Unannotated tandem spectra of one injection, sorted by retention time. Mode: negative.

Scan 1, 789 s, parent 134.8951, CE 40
strong (>30%): 134.8951
medium (5-30%): 99.9262
weak (<5%): 117.9193

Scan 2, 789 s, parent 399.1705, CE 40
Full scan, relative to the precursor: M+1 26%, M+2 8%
strong (>30%): 154.9479
medium (5-30%): 399.1710 172.9588
weak (<5%): 381.1585

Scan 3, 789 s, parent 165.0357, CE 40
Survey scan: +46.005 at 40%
strong (>30%): 149.0102 145.0297
medium (5-30%): 136.8351 53.0221

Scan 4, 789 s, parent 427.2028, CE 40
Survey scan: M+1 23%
strong (>30%): 427.2024 332.1925 182.9782 125.9152 80.9351

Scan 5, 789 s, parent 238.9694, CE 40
strong (>30%): 223.0281 59.0141
medium (5-30%): 194.9067 116.9287 82.0021

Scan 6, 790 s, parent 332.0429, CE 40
strong (>30%): 332.0428 314.0319 142.9255
medium (5-30%): 139.1305

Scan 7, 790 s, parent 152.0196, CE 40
strong (>30%): 133.0094 132.0132
medium (5-30%): 152.0195

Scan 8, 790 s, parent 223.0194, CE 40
strong (>30%): 132.8303 107.9742 74.9905

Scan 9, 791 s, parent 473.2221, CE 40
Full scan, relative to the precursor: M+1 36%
strong (>30%): 456.0203 283.9441 217.9462 140.0926 59.0141

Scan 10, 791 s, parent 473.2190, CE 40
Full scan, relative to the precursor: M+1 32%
strong (>30%): 371.9312 353.6521 101.1349 72.9167 72.0685 59.0421 59.0142

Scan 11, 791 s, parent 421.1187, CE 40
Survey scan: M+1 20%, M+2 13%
strong (>30%): 421.1185
medium (5-30%): 302.2889 251.9219 233.9115 103.9827

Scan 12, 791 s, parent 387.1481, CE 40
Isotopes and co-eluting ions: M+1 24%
strong (>30%): 116.9288
medium (5-30%): 387.1511 343.1406 163.8477 105.0620 101.0147 99.1168

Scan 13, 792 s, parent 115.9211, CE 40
strong (>30%): 115.9210 99.9261
weak (<5%): 100.9263

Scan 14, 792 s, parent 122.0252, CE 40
strong (>30%): 122.0253 94.0303
medium (5-30%): 71.0275 66.0351

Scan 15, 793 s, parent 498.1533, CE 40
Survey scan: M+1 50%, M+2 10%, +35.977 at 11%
strong (>30%): 456.1421 438.1353 414.1283 302.2855 209.0710
medium (5-30%): 286.3304 258.9983

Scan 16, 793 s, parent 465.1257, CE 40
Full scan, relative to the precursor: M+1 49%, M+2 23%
strong (>30%): 465.1254 330.9960 302.3078 282.9844 155.1411 116.9291 101.0302

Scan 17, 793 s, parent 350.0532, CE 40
strong (>30%): 332.0403 218.0306 169.4514 146.5356 65.7583 65.6845 55.0222 53.2604

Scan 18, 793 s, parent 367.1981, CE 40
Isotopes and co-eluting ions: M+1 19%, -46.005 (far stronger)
strong (>30%): 302.3000 142.9253 89.0793

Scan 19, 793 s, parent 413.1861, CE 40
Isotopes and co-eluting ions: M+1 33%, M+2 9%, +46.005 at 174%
strong (>30%): 168.9634
medium (5-30%): 413.1852 302.2875 154.9477
weak (<5%): 145.8750 83.0215

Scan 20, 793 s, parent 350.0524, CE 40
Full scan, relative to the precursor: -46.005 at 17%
strong (>30%): 314.0346 302.2868 218.0313 108.8475 56.9293

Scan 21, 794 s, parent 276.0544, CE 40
strong (>30%): 276.0545 232.0477 145.0297 144.0336 131.0141 130.0174
medium (5-30%): 261.8618 233.0437 143.9262 142.9254 100.9398

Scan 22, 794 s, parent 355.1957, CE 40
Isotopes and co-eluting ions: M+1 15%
strong (>30%): 355.1964 183.0125
medium (5-30%): 341.2519
weak (<5%): 198.1717

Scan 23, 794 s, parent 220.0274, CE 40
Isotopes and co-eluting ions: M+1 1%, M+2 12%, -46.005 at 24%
strong (>30%): 220.0273
medium (5-30%): 89.0026
weak (<5%): 202.8518 202.0171 201.9567 176.0198 143.9253 117.9288 88.0059 87.0066 86.0105

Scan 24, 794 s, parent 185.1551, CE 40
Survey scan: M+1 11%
strong (>30%): 185.1552
weak (<5%): 185.1979 185.1230 185.1197

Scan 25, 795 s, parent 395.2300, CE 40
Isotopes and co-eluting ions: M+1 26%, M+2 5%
strong (>30%): 59.0140
medium (5-30%): 302.2795 165.8399 56.0134

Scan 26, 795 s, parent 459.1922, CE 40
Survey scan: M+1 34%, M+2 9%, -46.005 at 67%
strong (>30%): 399.1683 309.6657 302.2927 154.9484

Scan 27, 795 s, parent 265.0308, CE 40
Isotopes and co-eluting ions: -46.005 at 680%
strong (>30%): 133.0096
medium (5-30%): 265.0324 247.0211 221.0234 142.9253 134.0085 131.0141
weak (<5%): 189.8720 87.8980

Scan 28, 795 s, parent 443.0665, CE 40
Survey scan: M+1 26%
strong (>30%): 302.2906 110.5132 110.2333 70.0145

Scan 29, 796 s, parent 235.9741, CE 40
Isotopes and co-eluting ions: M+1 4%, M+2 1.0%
strong (>30%): 59.0140
medium (5-30%): 235.9741 191.9845
weak (<5%): 208.9507

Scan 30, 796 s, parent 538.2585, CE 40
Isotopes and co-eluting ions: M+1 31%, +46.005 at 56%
strong (>30%): 305.8968 302.2794 264.0652 228.8735 217.2367 157.1281 144.1852 111.9231 91.0438 78.9593 56.9376

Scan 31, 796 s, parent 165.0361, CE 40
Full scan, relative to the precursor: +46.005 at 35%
strong (>30%): 149.0101 145.0302
medium (5-30%): 144.0982 123.8887 99.0146

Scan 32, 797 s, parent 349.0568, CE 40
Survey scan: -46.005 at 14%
strong (>30%): 331.0453 311.7210 218.0323 186.9499

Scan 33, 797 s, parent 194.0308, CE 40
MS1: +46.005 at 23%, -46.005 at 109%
strong (>30%): 172.9446 153.1296 131.0146 104.8610 59.0139

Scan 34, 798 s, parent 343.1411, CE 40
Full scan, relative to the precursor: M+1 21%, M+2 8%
strong (>30%): 343.1420 177.9033 142.9252 99.9260
medium (5-30%): 188.8827 184.2271 176.8956 173.9443 141.9287 117.8920 115.9209 92.1134 61.0845

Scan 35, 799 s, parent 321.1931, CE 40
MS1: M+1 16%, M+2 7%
strong (>30%): 321.1929 303.1823 76.9703
medium (5-30%): 305.1617 287.1511 150.9894 94.9809
weak (<5%): 304.1831 303.1422 161.0101 152.9685 149.0102 136.9737 134.9947 93.0015 74.9909

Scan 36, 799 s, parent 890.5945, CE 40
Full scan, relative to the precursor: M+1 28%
strong (>30%): 710.6864 667.9413 590.3923 327.2307 148.1189 79.0687 75.0148

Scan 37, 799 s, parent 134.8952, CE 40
strong (>30%): 134.8950
medium (5-30%): 99.9262
weak (<5%): 120.9773 101.1402

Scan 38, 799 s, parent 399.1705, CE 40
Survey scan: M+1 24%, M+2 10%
strong (>30%): 154.9479
medium (5-30%): 399.1702 172.9577
weak (<5%): 381.1587

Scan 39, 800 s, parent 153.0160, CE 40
strong (>30%): 133.0097
medium (5-30%): 153.0162 76.3938
weak (<5%): 90.0807

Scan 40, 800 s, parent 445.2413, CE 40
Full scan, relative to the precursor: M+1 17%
strong (>30%): 445.2386 302.3004
medium (5-30%): 389.3564 374.7506 351.7744 157.1058 129.9044 93.0305

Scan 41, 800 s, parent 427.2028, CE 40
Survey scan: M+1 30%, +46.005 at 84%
strong (>30%): 427.2028 182.9794 151.8611 149.1284 75.0339

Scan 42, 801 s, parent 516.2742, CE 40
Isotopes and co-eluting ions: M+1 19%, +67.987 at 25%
strong (>30%): 516.2697 381.6855 319.2263 302.3062 294.0934 270.3015 254.8330 240.9785

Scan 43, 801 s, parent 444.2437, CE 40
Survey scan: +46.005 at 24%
strong (>30%): 444.2423
medium (5-30%): 343.7061 234.8729 101.1378 99.0210 80.0870 79.0029

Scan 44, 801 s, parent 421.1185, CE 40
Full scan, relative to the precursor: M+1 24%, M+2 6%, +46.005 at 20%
strong (>30%): 421.1173
medium (5-30%): 406.0913 362.7196 306.6739 251.9237 237.8679 236.8630 233.9113

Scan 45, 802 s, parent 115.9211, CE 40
strong (>30%): 115.9210 99.9261
weak (<5%): 100.9263

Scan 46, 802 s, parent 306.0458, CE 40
strong (>30%): 288.0355 175.0206 174.0244
medium (5-30%): 306.0451 302.2938 262.0394 244.0279 212.8694 201.1073 131.0142 130.0181

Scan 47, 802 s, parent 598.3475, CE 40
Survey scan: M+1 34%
strong (>30%): 598.3468 467.0679 466.9974 459.8823 302.2825 199.0737 156.9584 145.1867 128.0355

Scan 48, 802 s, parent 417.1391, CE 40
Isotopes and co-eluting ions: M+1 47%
strong (>30%): 302.3041 302.2698 199.1915 190.7693 115.9212 101.1350 99.9263 86.9841

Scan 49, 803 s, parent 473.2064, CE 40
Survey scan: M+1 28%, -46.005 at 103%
strong (>30%): 242.3776 178.5887 79.9403 69.8362 69.4042 51.4045

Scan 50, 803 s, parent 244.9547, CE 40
strong (>30%): 244.9554 142.9253
medium (5-30%): 143.9252

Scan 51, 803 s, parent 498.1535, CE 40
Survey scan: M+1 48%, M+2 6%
strong (>30%): 456.1445 438.1323 302.2955
medium (5-30%): 391.7339 327.3552 164.9273 89.9712

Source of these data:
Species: Mus musculus
Mass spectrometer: Thermo Q Exactive HF hybrid Orbitrap
Study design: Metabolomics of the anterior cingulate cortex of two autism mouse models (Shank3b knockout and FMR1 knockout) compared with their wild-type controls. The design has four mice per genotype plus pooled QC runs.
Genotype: FMR1 knockout
Material: anterior cingulate cortex
Sample: treatment: KO; sample source: Anterior Cingulate Cortex; chromatography: Reversed phase; Thermo Hypersil GOLD aQ (100 x 2.1mm,1.9um)
Dataset: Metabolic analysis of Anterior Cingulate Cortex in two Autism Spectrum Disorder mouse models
